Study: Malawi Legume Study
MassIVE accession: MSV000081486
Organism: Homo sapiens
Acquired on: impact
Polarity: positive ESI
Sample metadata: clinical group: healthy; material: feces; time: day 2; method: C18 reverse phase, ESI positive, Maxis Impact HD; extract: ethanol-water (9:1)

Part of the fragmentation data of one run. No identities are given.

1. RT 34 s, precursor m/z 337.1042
strong (>30%): 337.1028
medium (5-30%): 259.9895 230.1166 127.0880 309.1312 224.0466 271.9788 130.0835 209.0339 213.9641 204.1323 286.8711 306.0627 151.0944 315.8812 320.0919 212.0114 314.2065

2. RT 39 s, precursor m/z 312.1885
strong (>30%): 213.1233 310.1758 312.1875
medium (5-30%): 197.1287 214.1272 167.1170 195.1129 149.0612 121.0686 175.0217 116.0676 215.1277 253.1992 298.9641 277.2157 198.9312 198.1318 294.1550

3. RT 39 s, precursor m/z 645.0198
strong (>30%): 546.9994 484.8076 291.2362 107.0428 469.8205 257.9826 546.7936 616.9368 493.2012 488.2885 573.4232 604.1691 292.8667 466.9609 643.3328 209.0301 415.0094 150.8917

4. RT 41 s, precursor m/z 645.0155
strong (>30%): 395.7573 525.4384 554.6655 582.2265 234.9096 602.0798 316.0404 484.4558 553.5864 452.9292 494.0029 589.4170 215.0174 609.3345 323.9781 469.9574 623.8064 336.9345

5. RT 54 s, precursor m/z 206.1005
strong (>30%): 188.0698 146.0600
medium (5-30%): 118.0648 144.0839 159.0924 189.0721 170.0608 147.0617
weak (<5%): 142.0644 145.0835 130.0645 132.0796 160.0964 115.0524 143.0756 119.0659 148.0272 172.0674

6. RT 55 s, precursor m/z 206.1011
strong (>30%): 188.0704 146.0595
medium (5-30%): 118.0664 132.0800 144.0815 189.0745 143.0716 159.0905 130.0639
weak (<5%): 115.0516 147.0623 142.0657 170.0566 119.0720 190.0776 131.0710 117.0544 145.0843

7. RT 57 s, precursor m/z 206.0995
strong (>30%): 188.0707
medium (5-30%): 146.0599 189.0742 144.0815 118.0654
weak (<5%): 159.0916 132.0805 170.0604 147.0615 143.0735 130.0654 206.0990 142.0672 117.0574

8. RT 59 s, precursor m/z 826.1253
strong (>30%): 622.0291
medium (5-30%): 205.0970 621.9549 455.9883 689.9249 426.8398 477.9934 815.8987 823.3439 188.0607 476.9979 644.0093 585.0486 440.4804 206.0970 413.9861 496.4673 608.3831

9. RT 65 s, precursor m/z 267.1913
strong (>30%): 137.0594 250.1425
medium (5-30%): 251.1520 144.0597 147.0689 192.9400 151.0774 162.9609 179.0752 251.0745
weak (<5%): 138.9636 86.9748 117.0693 166.0854 138.0594 155.9775 179.0049 127.0378

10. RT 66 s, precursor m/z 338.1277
strong (>30%): 130.0629 322.3035 177.0695 330.9465
medium (5-30%): 209.9348 195.8026 136.0767 176.0739 103.0560 279.0919 283.9763 298.0569 170.9975 273.8709 313.2005 174.9860 270.0260 319.1294

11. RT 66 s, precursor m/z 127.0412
strong (>30%): 127.0392 84.9607
medium (5-30%): 102.9717 109.0331 99.0440 103.9709 97.9669 120.9832

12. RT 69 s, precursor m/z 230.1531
strong (>30%): 116.0702 86.0950
medium (5-30%): 117.0735 220.0335 87.1014 212.9467 135.0252 130.0623 161.0814 184.1267 211.0438
weak (<5%): 175.0407 182.9646 214.0920 189.0154 200.0471 116.0026 211.9740

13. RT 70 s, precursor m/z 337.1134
strong (>30%): 130.0657
medium (5-30%): 231.9874 157.0249 294.1119 291.0739 238.9575 330.9417 131.0689 184.0589 242.9241 74.9267 332.2170 177.0504 334.1475 159.0624 198.0780 220.0516

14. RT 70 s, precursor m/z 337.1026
strong (>30%): 337.1030 130.0655
medium (5-30%): 84.0840 290.8957 276.9135
weak (<5%): 281.1349 164.0523 86.9735 195.0099 213.0668 306.8749 331.2160 272.8949 176.0582 235.9969 270.8892 289.9006 333.2261

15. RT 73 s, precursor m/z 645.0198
strong (>30%): 417.8900 572.9869 613.0786 625.2656 571.5336 519.9102 581.9889 630.4318 512.1503 548.4227 608.3593 622.0299 279.0925 302.9307 463.2274 495.7562 506.0963 531.4851

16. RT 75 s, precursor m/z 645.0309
strong (>30%): 541.9406 609.3639 376.2767 480.8926 502.4200 544.4299 367.8237 557.8517 572.0938 493.9920 498.9590 570.8074 548.5597 569.1581 304.9903 530.4084 105.9982 231.2439

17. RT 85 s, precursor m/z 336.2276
strong (>30%): 206.1175 114.0931 207.1240
medium (5-30%): 276.0206 312.0394 250.9497 269.0470 328.9715 188.1774 319.1915 147.1092 218.8879 248.0865 80.9477 173.8217 318.2222 294.1807 313.0630

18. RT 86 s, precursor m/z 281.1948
strong (>30%): 137.0589 264.1583 86.0957 215.1544
medium (5-30%): 179.0136 240.9986 212.0836 177.0106 177.0532 223.1699 259.8974 245.9247 198.1125 87.0996 109.1007 272.9171 206.1169 238.9107

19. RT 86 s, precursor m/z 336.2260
strong (>30%): 336.2271 206.1180
medium (5-30%): 319.1981 146.0592 277.2979 208.1216 283.0408 224.0130 323.8904 204.0089 263.0078 291.1136 175.0541 248.1254 130.0648 257.8923 334.2167 158.9265

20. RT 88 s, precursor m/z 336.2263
strong (>30%): 336.2249 206.1178
medium (5-30%): 114.0922 313.2052 187.0315 227.0843 290.0140 133.9476 311.0416
weak (<5%): 157.1307 88.9527 145.0581 107.0497 152.0040 270.0335 192.0637 197.0025 174.1183

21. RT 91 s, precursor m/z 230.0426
strong (>30%): 230.0425
medium (5-30%): 95.0909 177.0114 166.9091 125.9606 184.1217 146.0398 221.0417 182.9170

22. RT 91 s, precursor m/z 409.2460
strong (>30%): 409.2443 312.1894
medium (5-30%): 98.0595 230.0415 215.1317 208.0152 339.2127 220.0257 359.0427 177.9552 236.0370 282.0277 407.2333 252.8598 170.1343 208.0624 209.0070 213.1276

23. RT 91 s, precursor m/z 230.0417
strong (>30%): 230.0428
medium (5-30%): 97.0786 211.0092 113.0580
weak (<5%): 227.0628 97.9626 189.1192 152.9882 161.0213

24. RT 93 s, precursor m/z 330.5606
strong (>30%): 162.0536 282.0271 190.0502
medium (5-30%): 208.0611 264.0179 163.0559 238.0370 256.0444 300.0356 228.0535 210.0478 202.0209 301.0473 149.0614 220.0249 144.0421 254.0306 165.8697

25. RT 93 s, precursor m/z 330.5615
strong (>30%): 162.0539 282.0271
medium (5-30%): 190.0504 208.0605 256.0486 238.0367 300.0398 264.0220 254.0329 192.0330 239.0493 283.0228 144.0473 200.0016 202.0203 228.0530 163.0602 230.1655

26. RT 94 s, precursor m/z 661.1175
strong (>30%): 453.0594 282.0282
medium (5-30%): 454.0653 472.0750 264.0126 208.0624 471.0687 273.0235 359.0433 300.0373 162.0557 246.0063 202.0199 256.0479 473.0876 238.0376
weak (<5%): 220.0299 284.0199

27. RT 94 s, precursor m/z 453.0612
strong (>30%): 282.0249 453.0628 256.0496 246.0095 238.0391
medium (5-30%): 264.0164 202.0240 162.0575 300.0386 359.0392 140.0647 236.0184 208.0653 203.0316 332.9702 230.0390 265.0211 174.0255

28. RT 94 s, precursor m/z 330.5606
strong (>30%): 162.0549 282.0290 208.0568
medium (5-30%): 300.0352 254.0379 190.0498 238.0338 264.0203 144.0462 210.0376 236.0338 163.0558 229.1616 256.0497 265.0229 190.0211 283.0263 220.0266

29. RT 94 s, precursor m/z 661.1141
strong (>30%): 453.0644 282.0286 471.0729 273.0252 264.0175 454.0705
medium (5-30%): 208.0610 300.0340 472.0704 238.0375 256.0432 202.0173 254.0261 359.0364 455.0641 246.0038 162.0564 220.0357

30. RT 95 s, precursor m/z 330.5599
strong (>30%): 162.0546 208.0607 282.0296
medium (5-30%): 190.0464 256.0459 220.0259 163.0579 238.0377 144.0462 236.0366 210.0410 264.0206 192.0380 254.0328 246.0047 267.9690 300.0433 209.0645

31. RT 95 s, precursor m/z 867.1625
strong (>30%): 453.0617 282.0280 471.0699
medium (5-30%): 660.1144 454.0628 264.0167 661.1078 238.0335 472.0835 453.0182 246.0042
weak (<5%): 655.5275 662.1288 698.0472 174.0231 281.8438 265.0155 273.0243

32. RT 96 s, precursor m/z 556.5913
strong (>30%): 208.0597 190.0473 282.0216
medium (5-30%): 273.0256 359.0485 209.0575 162.0522 481.0336 453.0596 264.0111 406.1285 163.0595 230.0400 454.0826 337.0474 173.0053 199.9955 487.8947

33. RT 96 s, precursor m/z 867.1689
strong (>30%): 453.0590 282.0275 471.0692
medium (5-30%): 264.0166 660.1129 454.0642 246.0078 300.0412 661.1110 283.0273 472.0704 236.0256 238.0320 594.5460
weak (<5%): 256.0491 442.0070 662.0999 774.0801

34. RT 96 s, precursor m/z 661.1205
strong (>30%): 453.0608 282.0284 471.0715
medium (5-30%): 264.0166 454.0610 208.0616 300.0389 190.0468 453.0204 162.0524 273.0250 283.0330 256.0501 472.0666 246.0019 210.0443 236.0227 220.0310

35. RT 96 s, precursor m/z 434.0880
strong (>30%): 230.0423 162.0539
medium (5-30%): 282.0300 208.0593 190.0499 210.0420
weak (<5%): 163.0577 231.0469 264.0182 256.0427 331.0594 432.0891 254.0271 264.0791 175.0383 330.0143 190.0158 270.0515

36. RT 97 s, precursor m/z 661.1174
strong (>30%): 453.0619 282.0282
medium (5-30%): 471.0663 264.0184 273.0249 162.0538 454.0645 208.0605 210.0430 246.0078 455.0636 472.0781 300.0302 238.0395 359.0367
weak (<5%): 209.0593 220.0303 202.0190

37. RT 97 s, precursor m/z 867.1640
strong (>30%): 453.0599 471.0755
medium (5-30%): 282.0311 660.1232 454.0628 264.0178 238.0367 661.1155 472.0825 246.0122
weak (<5%): 662.1138 472.0379 475.0643 732.0350 210.0379 660.0521 184.0170 283.0090

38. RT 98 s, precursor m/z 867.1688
strong (>30%): 453.0598 282.0280 660.1099
medium (5-30%): 264.0192 471.0671 661.1172 454.0639 472.0746 509.0185 662.1204 208.0607 190.0501 548.1118 494.0803 285.0456 300.0343 457.0660 470.9745

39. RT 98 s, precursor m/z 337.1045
strong (>30%): 337.1036
medium (5-30%): 206.1181 130.0636 301.0355 247.0450 162.0533 282.0232 176.0663 253.9702 317.0117 283.0353
weak (<5%): 194.9944 275.0096 300.0395 264.8417 236.0347 114.0872 172.1488

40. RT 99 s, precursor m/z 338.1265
strong (>30%): 130.0644 336.2290
medium (5-30%): 206.1192 282.0320 327.0305 162.0558 253.1016 208.0647 273.0259 274.9980 313.0425 331.2253 236.0253 312.1110 192.1032 256.0247 217.8458 184.0072

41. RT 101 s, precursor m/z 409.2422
strong (>30%): 409.2449 215.1400 312.1899
medium (5-30%): 98.0606 126.0530 195.1122 313.1934 210.0329 339.2257 217.1379 359.2408 216.1421 282.0260
weak (<5%): 84.0660 314.1986 216.0859 240.0508 386.0244

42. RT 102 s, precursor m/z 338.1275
strong (>30%): 130.0637 283.0323
medium (5-30%): 331.2202 206.1190 220.0312 292.8593 184.0041 267.1065 282.0328 285.2283 130.8897 175.9567 264.0275 191.1063 224.1304 129.1391 286.9878 289.1894

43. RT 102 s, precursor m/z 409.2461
strong (>30%): 409.2436 312.1902
medium (5-30%): 215.1400 126.0534 167.1171 195.1120 98.0591 339.2297 342.9426 313.1813 321.2022
weak (<5%): 123.1160 253.1963 210.0445 342.8367 370.9484 345.2262 387.3531

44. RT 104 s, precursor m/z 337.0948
strong (>30%): 130.0632 130.0495 221.9232 317.0468 283.0697 295.9823 178.9917 270.8878 187.0714 203.0470 131.0672 247.0346 175.0606 248.1086 287.9995 279.9993 293.9217 208.9206

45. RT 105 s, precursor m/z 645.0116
strong (>30%): 645.0150 378.0459 483.1530 319.1781 183.0253 422.8623 574.8272 547.0353 412.0567 583.2368 356.0949 496.8317 337.1908 468.3288 128.9857 312.9149 421.9812 458.8525

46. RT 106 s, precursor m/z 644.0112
strong (>30%): 644.0095
medium (5-30%): 640.9963 493.0061 442.8268 463.0147 452.0727 389.0237 255.9019 445.9290 232.9271 492.8331 600.9961 266.9991 383.1335 547.9474 636.9441 481.1800 602.9495

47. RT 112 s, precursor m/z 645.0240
strong (>30%): 645.0167 611.1046 125.1333 195.1144 182.0317 642.7924 463.2921 602.0178 462.7173 545.0107 117.0347 174.0573 450.2804 482.9525 504.5792 509.2405 533.1465 95.0841

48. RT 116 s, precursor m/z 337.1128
strong (>30%): 130.0650 335.2040
medium (5-30%): 260.0164 234.1099 235.0621 114.0904 186.1358 319.1949 331.9157 147.0427 291.0845 298.0615 219.1465 311.9118 109.0296 131.0695 200.0033 222.0800

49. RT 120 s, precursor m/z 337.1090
strong (>30%): 337.1055
medium (5-30%): 315.0755 331.2034 267.1138 194.1194 228.0059 137.0779 170.9956 292.0761 130.0624 139.0258 206.1156 149.0146 116.0919 202.9931 196.1324 201.1262 229.0357

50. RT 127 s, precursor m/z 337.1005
strong (>30%): 337.1029
medium (5-30%): 244.0587 288.1582 209.0725 206.0084 241.1547 335.1021 331.2160 158.0557 326.9240 248.0343 332.1722
weak (<5%): 133.1018 166.0596 192.0759 262.9310 235.0293 254.9463

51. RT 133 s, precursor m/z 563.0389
strong (>30%): 293.0147
medium (5-30%): 295.0078 156.0094 439.1848 440.1938 363.0857 289.9911 272.0388 311.0255 295.0993 403.9314
weak (<5%): 266.1022 307.0335 546.2292 292.9126 370.9730 390.7933 560.0963

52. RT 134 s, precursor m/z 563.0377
strong (>30%): 293.0125
medium (5-30%): 295.0143 294.0202 311.0197 363.0179 156.0147
weak (<5%): 296.0099 519.1318 496.9584 270.1542 458.8932 271.0381 325.9693 293.2101 365.0268 518.2323 462.0309 292.9094

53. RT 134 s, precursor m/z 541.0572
strong (>30%): 271.0319 156.0104
medium (5-30%): 272.0367 157.0143 273.0391 271.1074
weak (<5%): 539.3038 111.0833 238.0347 240.0570 381.6751 337.1994 108.0456 457.1244 270.1287 271.3163 321.8732 414.9172

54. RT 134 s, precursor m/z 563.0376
strong (>30%): 293.0132
medium (5-30%): 294.0142 295.0089 156.0114 271.0313
weak (<5%): 311.0243 425.0015 401.8241 255.7630 326.9840 346.9948 429.0505 344.9943 323.9088 320.0932 334.0280 363.0034 207.0664

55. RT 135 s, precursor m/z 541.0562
strong (>30%): 271.0317 156.0108
medium (5-30%): 273.0228 272.0279 157.0136 270.9949 92.0514
weak (<5%): 476.4025 512.4942 450.1926 108.0449 428.9673 110.0590 462.5523 318.9263 396.9994 158.0120 336.0552

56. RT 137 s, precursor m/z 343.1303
strong (>30%): 343.1291
medium (5-30%): 163.0772 177.0536 88.0404 216.1350 273.0666 126.0995 181.0586 287.0558 299.9688 323.1579 129.1106 247.1348 321.3568 125.0041 250.9794 317.9648 116.0725

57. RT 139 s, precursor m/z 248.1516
strong (>30%): 225.0902 248.1525 155.1191 147.0425 229.2011
medium (5-30%): 107.0475 226.0934 129.1399 210.0667 163.0363 227.1519 225.0479 119.0514 227.0912 242.0699 133.0478 182.0772 229.0580

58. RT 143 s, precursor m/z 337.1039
strong (>30%): 337.1042
medium (5-30%): 253.1000 319.1888 318.0145 132.0794 193.1053 194.0461 266.0793 320.1095 85.0306 121.0649 237.0390 159.0442 305.1569 333.2143 191.0232 197.1316 200.0177

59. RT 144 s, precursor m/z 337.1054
strong (>30%): 337.1058
medium (5-30%): 205.0170 319.0222 179.0422 187.0110 194.0116 220.0274 265.1314 328.0772 235.9595 296.9494 190.0471 315.0726 167.0249 136.0060 252.9070 258.0710
weak (<5%): 209.1070

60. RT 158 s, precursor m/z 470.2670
strong (>30%): 470.2699 468.2504 236.1290 147.0440
medium (5-30%): 137.0613 324.2299 177.0528 325.2327 294.2107 206.1134 250.1480 253.1549 322.2183 455.2469 292.1933 326.0622 206.0471 307.2134

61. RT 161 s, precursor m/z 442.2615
strong (>30%): 440.2543 147.0438 206.1172 294.2173
medium (5-30%): 277.1907 119.0491 148.0473 295.2206 442.2607 207.1216
weak (<5%): 223.1434 278.1937 423.2236 205.1345 276.2053 204.1046 218.1130 107.0496

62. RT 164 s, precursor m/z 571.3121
strong (>30%): 571.3102 569.3019 206.1170
medium (5-30%): 277.1856 442.2731 423.2527 443.2735 294.2036 405.2466 147.0410 424.2514 331.0193 425.2462 207.1198 257.0954 276.2087 440.2659 385.2208

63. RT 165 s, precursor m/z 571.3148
strong (>30%): 571.3094 206.1169 569.3177
medium (5-30%): 294.2200 360.2255 442.2556 423.2556 276.2032 277.1926 184.0981 405.2497 406.2352 443.2749 510.0844 424.2618 205.1408 444.2772 475.3286

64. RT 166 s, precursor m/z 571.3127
strong (>30%): 571.3121 569.3160
medium (5-30%): 206.1203 205.1301 517.1934 183.1138 277.1919 307.2076 406.2439 294.2194 402.0903 402.6983 428.0337 258.1855 337.1068 340.1568 445.2664 563.3160

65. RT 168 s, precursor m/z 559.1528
strong (>30%): 162.0551 208.0631 190.0486
medium (5-30%): 352.1181 381.2871 392.0170 176.1235 206.9771 260.8222 559.1605 274.1549 391.1246 207.0169 148.0438 208.0338 353.1009 547.8932 217.1155

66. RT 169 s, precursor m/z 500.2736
strong (>30%): 500.2780 177.0548
medium (5-30%): 236.1269 324.2313 145.0311 498.2886 498.2491 334.1003 497.2382 219.0965 322.2133 456.1308
weak (<5%): 161.9467 492.0215 140.0651 352.9216 130.0496 162.0595

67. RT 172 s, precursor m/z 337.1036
strong (>30%): 337.1039
medium (5-30%): 176.1059 120.0801 177.0497 223.1093 282.1274 192.0607 190.0362 232.9449 171.0413 250.9417 314.9685 111.0420 203.0450 294.0603 187.0171 146.0605 180.0974

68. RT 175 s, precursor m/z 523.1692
strong (>30%): 523.1747 177.0540
medium (5-30%): 267.1680 145.0296 443.2151 293.1521 162.0515 250.1455 257.0095 469.7707 277.0478 310.1880 418.0157 281.1065 521.2299 137.0591 393.9622 444.2250

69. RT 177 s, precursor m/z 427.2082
strong (>30%): 427.2112 303.1344 304.1404
medium (5-30%): 215.1416 245.0977 235.0778 389.7250 251.1526 258.1352 269.1555 347.0277 172.1046 301.1513 360.1486 151.9832 247.1018 425.1942 138.0909

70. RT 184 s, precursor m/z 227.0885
strong (>30%): 227.0901
medium (5-30%): 203.9278 209.1285 137.0627 186.9521 133.9307 205.0125 215.0302 184.9780 202.9828 144.9846 165.0904 189.0353 204.9671 181.1241 151.0764 156.0533 166.1234

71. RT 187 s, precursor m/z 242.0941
strong (>30%): 242.0933 137.0585
medium (5-30%): 197.0066 179.0012 160.9912 174.0442 215.0182 192.0627 214.0708 211.0697 187.0744
weak (<5%): 203.0679 238.0400 150.0624 165.0643 202.1016 229.0921 203.9777

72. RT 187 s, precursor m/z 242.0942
strong (>30%): 242.0943 137.0595
medium (5-30%): 197.0127 165.0396 198.0165 178.9986 174.0429 160.9926 210.0229 215.0229 237.1367
weak (<5%): 138.0644 180.0169 205.0798 228.1009 222.0777 183.0524 233.0862

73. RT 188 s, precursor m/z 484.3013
strong (>30%): 484.3011
medium (5-30%): 291.2129 110.0702 440.3063 204.0643 349.1171 438.2994 377.0276 203.0984 401.0230 259.0944 299.2133 355.9908 482.2827 307.0986 442.9319 271.0856 341.2356

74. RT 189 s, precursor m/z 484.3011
strong (>30%): 484.3024
medium (5-30%): 156.0778 110.0737 438.3044 427.4119 435.1208 248.0838 408.4636 432.6637 217.0664 432.4337 398.9911 466.2779 96.0697 160.0901 305.0746 311.1374 415.1137
